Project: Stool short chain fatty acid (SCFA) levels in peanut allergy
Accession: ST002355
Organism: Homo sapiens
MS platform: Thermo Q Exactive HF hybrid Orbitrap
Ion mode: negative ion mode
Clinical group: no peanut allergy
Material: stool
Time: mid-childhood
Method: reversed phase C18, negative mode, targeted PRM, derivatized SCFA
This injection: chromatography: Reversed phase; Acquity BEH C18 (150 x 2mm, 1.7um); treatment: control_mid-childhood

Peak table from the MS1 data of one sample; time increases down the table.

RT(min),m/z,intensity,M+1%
9.52,333.0155,9.5e3,-
9.52,208.0723,2.0e4,-
9.52,220.9658,1.4e4,-
9.53,327.1392,2.6e4,-
9.53,341.0169,1.8e4,-
9.53,375.0981,1.8e4,-
9.54,152.0456,2.6e4,-
9.54,362.9412,2.5e4,-
9.54,442.0043,2.1e4,-
9.54,376.0138,2.0e4,-
9.54,371.2018,1.9e4,-
9.54,178.2353,1.5e4,-
9.55,257.9188,2.0e4,-
9.55,349.0487,1.9e4,-
9.55,225.1435,1.7e4,-
9.56,315.1393,2.3e4,-
9.56,299.0999,2.4e4,-
9.56,351.1006,1.5e4,-
9.56,365.9848,1.5e4,-
9.57,359.1538,2.2e4,-
9.57,272.8989,1.4e4,-
9.57,196.9465,1.5e4,-
9.58,232.7637,1.6e4,-
9.58,224.9211,1.0e4,-
9.59,212.8816,1.9e4,-
9.59,336.1760,1.9e4,-
9.59,173.1176,1.1e4,-
9.59,257.0761,8.8e3,-
9.59,290.8987,5.3e3,-
9.59,380.1239,2.2e4,-
9.59,329.2336,1.3e4,-
9.59,266.9241,9.7e3,-
9.59,234.7614,7.9e3,-
9.59,175.9680,6.8e3,-
9.59,391.8972,5.2e3,-
9.60,429.1530,1.0e4,-
9.60,188.9326,7.1e3,-
9.60,312.1362,2.2e4,-
9.60,266.1308,2.1e4,-
9.60,397.0785,4.7e3,-
